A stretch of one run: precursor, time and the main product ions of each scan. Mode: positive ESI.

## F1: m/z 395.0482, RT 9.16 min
(75.0003,50)
(81.0706,3)
(95.0862,2)
(105.0706,2)
(109.1019,2)
(119.0858,2)
(121.1017,3)
(133.1013,2)
(184.9457,6)
(202.9120,100)

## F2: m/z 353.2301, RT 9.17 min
(93.0704,3)
(103.0758,81)
(107.0861,4)
(109.0651,3)
(109.1015,3)
(133.1014,3)
(251.0470,16)
(278.9868,5)
(335.0502,20)
(353.2303,100)

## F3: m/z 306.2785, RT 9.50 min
(130.1591,15)
(145.1223,100)
(177.1274,37)
(289.2371,5)
(306.2791,15)

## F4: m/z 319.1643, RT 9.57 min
(95.0862,4)
(109.1014,4)
(113.0601,100)
(114.0634,64)
(121.1014,4)
(143.0680,31)
(207.0394,74)
(235.1694,4)
(301.2157,5)
(319.1625,16)

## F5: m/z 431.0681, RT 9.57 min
(75.0267,3)
(81.0704,2)
(91.0579,83)
(93.0372,3)
(114.0736,8)
(121.1013,2)
(326.9654,3)
(344.9764,100)
(367.9919,5)
(415.0364,17)

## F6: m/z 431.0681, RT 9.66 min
(91.0579,82)
(93.0373,3)
(114.0736,8)
(326.9654,4)
(344.9763,100)
(367.9921,5)
(399.0022,2)
(415.0365,20)

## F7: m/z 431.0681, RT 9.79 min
(91.0580,82)
(93.0371,3)
(95.0861,2)
(114.0738,9)
(167.0556,2)
(326.9661,3)
(344.9766,100)
(367.9928,5)
(399.0041,3)
(415.0369,19)

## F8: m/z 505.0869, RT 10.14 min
(91.0580,38)
(114.0737,6)
(149.0450,21)
(167.0556,28)
(344.9777,3)
(400.9846,14)
(402.9642,16)
(418.9954,100)
(489.0559,3)

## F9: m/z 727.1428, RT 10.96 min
(91.0579,93)
(149.0449,55)
(167.0555,77)
(221.0844,30)
(225.0430,30)
(239.0949,67)
(285.0096,23)
(299.0617,80)
(355.0699,24)
(418.9952,100)

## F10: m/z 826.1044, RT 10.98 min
(91.0580,100)
(149.0450,56)
(167.0555,80)
(225.0430,29)
(299.0619,52)
(344.9765,41)
(359.0281,26)
(418.9957,26)
(534.9708,42)
(668.9562,69)

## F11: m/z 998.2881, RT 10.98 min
(91.0579,65)
(149.0447,19)
(167.0555,25)
(225.0425,20)
(285.0098,54)
(299.0616,68)
(355.0700,100)
(359.0284,72)
(371.1017,20)
(429.0893,25)

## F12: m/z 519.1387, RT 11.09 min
(91.0579,19)
(149.0449,24)
(167.0555,31)
(239.0948,8)
(281.0509,14)
(283.0304,12)
(299.0617,100)
(344.9763,21)
(359.0281,8)
(415.0368,9)

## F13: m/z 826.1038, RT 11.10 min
(91.0579,100)
(149.0449,55)
(167.0555,86)
(223.0635,24)
(225.0427,36)
(299.0615,39)
(344.9760,39)
(418.9953,23)
(534.9706,45)
(668.9558,58)

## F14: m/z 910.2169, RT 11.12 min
(91.0579,100)
(149.0449,55)
(167.0555,70)
(285.0097,35)
(299.0616,61)
(355.0700,57)
(359.0286,55)
(415.0370,26)
(418.9953,44)
(475.0037,30)

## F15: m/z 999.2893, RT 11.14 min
(91.0579,97)
(149.0449,29)
(167.0555,33)
(285.0096,65)
(299.0617,73)
(300.0624,31)
(355.0699,100)
(356.0708,52)
(359.0286,61)
(360.0292,34)

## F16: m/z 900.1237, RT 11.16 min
(91.0579,100)
(149.0450,35)
(167.0555,46)
(225.0429,22)
(239.0951,18)
(299.0618,31)
(344.9764,40)
(415.0365,28)
(418.9951,20)
(608.9888,17)

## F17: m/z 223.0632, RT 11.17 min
(81.0707,15)
(83.0862,16)
(95.0861,12)
(99.0815,12)
(107.0857,15)
(121.1012,20)
(135.1170,12)
(187.1492,17)
(209.0120,14)
(223.0633,100)

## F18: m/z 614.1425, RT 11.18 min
(91.0579,100)
(149.0448,47)
(167.0554,61)
(225.0428,29)
(299.0616,74)
(344.9764,68)
(359.0282,37)
(415.0366,60)
(418.9949,43)
(475.0034,31)

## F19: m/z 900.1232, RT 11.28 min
(91.0579,100)
(149.0450,41)
(167.0556,54)
(225.0429,20)
(239.0950,19)
(299.0619,28)
(344.9767,28)
(415.0367,21)
(418.9952,24)
(608.9897,17)

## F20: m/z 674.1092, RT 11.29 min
(91.0580,33)
(149.0449,34)
(167.0555,58)
(223.0636,100)
(225.0430,87)
(227.0222,18)
(418.9950,27)
(534.9702,70)
(552.9817,20)
(623.0409,22)

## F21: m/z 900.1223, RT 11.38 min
(91.0579,100)
(114.0736,16)
(149.0448,46)
(167.0554,63)
(225.0428,27)
(239.0949,21)
(299.0618,29)
(344.9760,24)
(418.9946,22)
(608.9881,18)

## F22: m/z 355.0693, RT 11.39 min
(75.0268,3)
(91.0579,100)
(93.0370,4)
(114.0737,16)
(266.9985,3)
(268.9782,31)
(285.0096,87)
(303.0201,21)
(339.0386,2)
(355.0699,69)

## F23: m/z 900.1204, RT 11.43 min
(91.0579,100)
(114.0739,14)
(149.0449,44)
(167.0555,58)
(225.0426,23)
(239.0947,22)
(299.0617,29)
(344.9763,20)
(418.9962,17)
(608.9918,13)

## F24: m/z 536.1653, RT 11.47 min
(91.0579,12)
(149.0449,20)
(167.0554,26)
(239.0949,8)
(281.0508,15)
(283.0303,7)
(299.0617,100)
(344.9764,15)
(359.0285,8)
(415.0366,13)

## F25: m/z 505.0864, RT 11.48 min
(91.0580,39)
(93.0705,3)
(110.0967,4)
(114.0736,7)
(149.0450,23)
(167.0555,31)
(400.9846,16)
(402.9642,19)
(418.9953,100)
(489.0556,4)

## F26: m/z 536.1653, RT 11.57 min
(91.0579,13)
(149.0449,21)
(167.0554,28)
(239.0949,8)
(281.0508,16)
(283.0303,8)
(299.0616,100)
(344.9763,16)
(359.0283,8)
(415.0367,12)

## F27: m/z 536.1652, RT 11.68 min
(91.0579,13)
(149.0449,20)
(167.0554,25)
(239.0950,7)
(281.0509,15)
(283.0302,8)
(299.0617,100)
(344.9764,16)
(359.0283,8)
(415.0366,11)

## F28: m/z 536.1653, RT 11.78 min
(91.0579,13)
(149.0449,19)
(167.0555,25)
(239.0950,8)
(281.0510,15)
(283.0304,7)
(299.0617,100)
(344.9763,14)
(359.0282,8)
(415.0365,12)

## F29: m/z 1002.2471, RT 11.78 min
(91.0579,100)
(149.0449,47)
(167.0555,64)
(225.0429,30)
(239.0950,39)
(285.0096,47)
(299.0617,76)
(355.0700,76)
(359.0284,43)
(418.9953,55)

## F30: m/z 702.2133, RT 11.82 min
(91.0579,57)
(167.0554,23)
(223.0636,46)
(225.0428,36)
(285.0096,71)
(299.0616,71)
(355.0699,100)
(359.0283,69)
(371.1010,24)
(429.0886,29)

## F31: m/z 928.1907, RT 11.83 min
(91.0579,100)
(149.0450,37)
(167.0554,60)
(225.0429,23)
(285.0095,29)
(299.0619,41)
(344.9762,28)
(355.0701,39)
(359.0284,54)
(418.9954,48)

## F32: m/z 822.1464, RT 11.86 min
(91.0579,100)
(149.0449,33)
(167.0554,56)
(223.0636,23)
(225.0429,34)
(285.0096,41)
(299.0616,77)
(355.0699,59)
(460.9510,29)
(549.0223,23)

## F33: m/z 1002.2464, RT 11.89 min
(91.0579,100)
(149.0449,51)
(167.0555,69)
(225.0429,32)
(239.0948,39)
(285.0096,40)
(299.0616,70)
(355.0698,65)
(359.0283,46)
(418.9950,58)

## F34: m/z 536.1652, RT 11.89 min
(91.0579,13)
(149.0449,20)
(167.0555,26)
(185.1535,10)
(239.0948,8)
(281.0509,16)
(299.0617,100)
(344.9763,15)
(359.0283,8)
(415.0369,13)

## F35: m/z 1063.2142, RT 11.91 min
(91.0579,100)
(149.0449,43)
(167.0554,73)
(225.0430,23)
(239.0950,34)
(285.0100,19)
(299.0617,40)
(355.0699,22)
(359.0289,18)
(418.9951,29)

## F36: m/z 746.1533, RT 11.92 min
(91.0580,100)
(149.0449,41)
(167.0555,59)
(182.1542,54)
(200.1646,72)
(285.0095,30)
(299.0619,35)
(355.0700,29)
(418.9955,32)
(419.9960,34)

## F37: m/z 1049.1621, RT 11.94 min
(91.0579,100)
(149.0450,43)
(167.0555,82)
(225.0431,20)
(239.0951,29)
(299.0618,28)
(344.9762,20)
(418.9953,24)
(419.9959,16)
(534.9693,14)

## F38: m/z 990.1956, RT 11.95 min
(91.0580,100)
(149.0450,49)
(167.0555,62)
(223.0637,20)
(225.0429,26)
(239.0950,24)
(299.0619,32)
(344.9758,17)
(359.0281,21)
(418.9953,35)

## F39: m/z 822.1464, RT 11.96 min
(91.0580,100)
(149.0449,37)
(167.0555,60)
(223.0637,24)
(225.0430,38)
(285.0097,44)
(299.0618,87)
(355.0700,73)
(460.9514,33)
(549.0225,24)

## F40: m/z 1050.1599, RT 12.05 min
(91.0579,100)
(149.0450,43)
(167.0555,72)
(225.0429,19)
(239.0947,30)
(299.0618,26)
(344.9754,16)
(359.0284,11)
(418.9952,25)
(420.9928,13)

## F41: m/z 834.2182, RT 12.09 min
(91.0579,67)
(167.0555,22)
(223.0637,26)
(225.0430,28)
(285.0096,63)
(299.0617,81)
(355.0700,100)
(359.0284,56)
(371.1016,17)
(429.0884,21)

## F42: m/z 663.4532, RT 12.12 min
(154.1227,4)
(172.1333,5)
(200.1646,2)
(327.0778,32)
(383.1406,47)
(439.2033,63)
(495.2658,100)
(551.3288,53)
(607.3914,31)
(663.4560,6)

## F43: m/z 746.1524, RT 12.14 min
(91.0580,25)
(149.0449,12)
(167.0554,16)
(182.1541,70)
(183.1577,12)
(200.1645,100)
(201.1682,18)
(299.0621,13)
(418.9955,15)
(419.9949,17)

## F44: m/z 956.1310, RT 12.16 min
(91.0579,100)
(149.0451,33)
(167.0554,56)
(225.0434,34)
(239.0948,17)
(299.0618,57)
(344.9756,38)
(415.0361,20)
(418.9952,81)
(489.0569,23)

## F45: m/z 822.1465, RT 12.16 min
(91.0579,100)
(149.0449,44)
(167.0554,67)
(239.0949,34)
(299.0616,27)
(344.9763,55)
(359.0283,20)
(415.0366,41)
(418.9951,48)
(460.9514,17)

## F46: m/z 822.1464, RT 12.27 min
(91.0579,100)
(149.0449,50)
(167.0555,81)
(225.0429,20)
(239.0950,39)
(299.0617,34)
(344.9764,27)
(415.0367,18)
(418.9952,38)
(460.9512,22)

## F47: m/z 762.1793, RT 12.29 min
(91.0579,100)
(149.0450,58)
(167.0555,72)
(225.0429,35)
(239.0950,56)
(285.0095,29)
(299.0618,83)
(355.0701,45)
(418.9953,94)
(489.0555,32)

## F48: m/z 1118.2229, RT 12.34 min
(91.0579,100)
(149.0449,51)
(167.0554,79)
(225.0428,29)
(239.0950,37)
(285.0103,28)
(299.0616,50)
(355.0701,34)
(359.0280,37)
(418.9954,37)

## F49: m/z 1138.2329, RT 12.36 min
(91.0579,100)
(149.0449,49)
(167.0555,72)
(221.0841,24)
(225.0432,27)
(239.0944,43)
(285.0103,24)
(299.0620,43)
(355.0705,35)
(418.9947,25)

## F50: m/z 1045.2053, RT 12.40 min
(91.0580,100)
(149.0450,37)
(167.0555,66)
(225.0428,19)
(239.0951,33)
(285.0097,19)
(299.0614,41)
(355.0712,28)
(359.0278,21)
(418.9938,19)

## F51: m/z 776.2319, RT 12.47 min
(91.0578,67)
(167.0554,24)
(223.0636,36)
(225.0428,32)
(285.0096,66)
(299.0616,94)
(355.0699,100)
(359.0282,58)
(371.1011,24)
(429.0887,22)

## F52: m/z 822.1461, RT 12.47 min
(91.0579,100)
(114.0737,16)
(149.0450,53)
(167.0555,82)
(225.0429,25)
(239.0950,38)
(299.0618,43)
(344.9766,25)
(418.9954,33)
(460.9517,23)

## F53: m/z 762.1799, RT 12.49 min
(91.0579,100)
(149.0449,48)
(167.0555,61)
(239.0948,37)
(299.0617,61)
(344.9767,34)
(355.0699,35)
(415.0373,29)
(418.9953,76)
(445.0843,29)

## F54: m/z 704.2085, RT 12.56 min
(91.0579,72)
(167.0556,18)
(223.0637,44)
(225.0424,34)
(285.0096,59)
(299.0618,71)
(355.0700,100)
(359.0284,44)
(371.1012,23)
(429.0887,19)

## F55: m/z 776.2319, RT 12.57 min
(91.0579,67)
(167.0554,25)
(223.0636,32)
(225.0428,29)
(285.0095,63)
(299.0617,94)
(355.0699,100)
(359.0284,62)
(371.1013,26)
(429.0886,23)

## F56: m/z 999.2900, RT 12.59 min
(91.0579,100)
(149.0451,28)
(167.0556,32)
(285.0096,72)
(299.0618,83)
(300.0620,34)
(355.0700,91)
(356.0705,50)
(359.0286,77)
(360.0288,34)

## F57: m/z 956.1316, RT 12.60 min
(91.0579,100)
(114.0736,13)
(149.0449,33)
(167.0554,54)
(239.0951,20)
(299.0615,23)
(344.9764,54)
(415.0367,32)
(418.9951,65)
(489.0558,15)

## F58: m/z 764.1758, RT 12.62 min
(91.0579,75)
(167.0555,27)
(223.0636,43)
(225.0428,46)
(299.0618,100)
(344.9762,42)
(355.0701,42)
(359.0285,38)
(415.0370,42)
(418.9954,36)

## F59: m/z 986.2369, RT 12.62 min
(91.0579,100)
(149.0449,47)
(167.0555,58)
(223.0636,28)
(225.0426,30)
(285.0089,25)
(299.0618,57)
(355.0702,44)
(359.0290,32)
(418.9953,33)

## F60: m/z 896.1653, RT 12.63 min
(91.0579,100)
(149.0449,50)
(167.0555,66)
(239.0950,30)
(299.0617,27)
(344.9764,58)
(359.0284,25)
(415.0368,44)
(418.9952,77)
(534.9700,19)

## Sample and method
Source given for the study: environmental samples
Acquired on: Q Exactive
Preparation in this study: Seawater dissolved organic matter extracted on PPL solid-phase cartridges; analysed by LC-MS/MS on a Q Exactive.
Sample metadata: setting: coastal survey (SMART); material: seawater dissolved organic matter (PPL extract); extract: PPL solid phase extraction
Title: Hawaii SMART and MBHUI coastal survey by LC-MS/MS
